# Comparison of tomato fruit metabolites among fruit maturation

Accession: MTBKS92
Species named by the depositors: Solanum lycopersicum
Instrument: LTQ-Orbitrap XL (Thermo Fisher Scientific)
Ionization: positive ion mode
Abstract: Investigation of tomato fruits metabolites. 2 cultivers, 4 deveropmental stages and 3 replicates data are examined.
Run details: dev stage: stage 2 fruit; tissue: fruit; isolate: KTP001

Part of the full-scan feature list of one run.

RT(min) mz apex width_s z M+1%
53.22 360.362 4.3e4 12 - -
53.25 199.196 6.3e4 17 - -
53.25 327.069 5.3e4 19 - -
53.38 199.191 4.2e4 14 - -
53.41 540.947 3.3e4 19 - -
53.44 327.074 4.2e4 31 - -
53.48 327.078 4.7e4 10 - -
53.48 235.188 3.6e4 27 - -
53.64 327.083 5.3e4 14 - -
53.70 226.159 3.6e4 14 - -
53.70 235.191 3.2e4 75 - -
53.73 195.088 2.0e5 14 - -
53.73 171.102 4.1e4 343 - -
53.77 327.078 5.5e4 17 - -
53.77 192.066 3.6e4 15 - -
53.77 577.793 3.5e4 19 - -
53.77 577.811 3.3e4 21 - -
53.80 327.088 4.9e4 21 - -
53.83 127.039 1.5e5 1035 - -
53.83 199.195 6.6e4 17 - -
53.86 195.088 1.5e5 8 - -
53.89 327.085 4.2e4 14 - -
53.93 199.197 5.5e4 27 - -
54.02 235.184 7.6e4 9 - -
54.05 195.088 1.6e5 62 - -
54.11 577.754 4.6e4 11 - -
54.11 327.072 4.0e4 11 - -
54.14 219.211 4.5e4 20 - -
54.14 190.064 3.1e4 43 - -
54.17 535.271 3.4e4 13 - -
54.23 237.221 6.4e4 20 1 20
54.23 327.075 5.5e4 7 - -
54.23 540.612 3.9e4 16 - -
54.26 110.020 4.2e4 13 - -
54.29 468.389 1.6e5 39 - -
54.32 407.337 6.5e4 22 - -
54.32 327.068 6.3e4 13 - -
54.32 577.889 3.9e4 16 - -
54.35 199.189 7.5e4 17 - -
54.35 327.080 4.6e4 13 - -
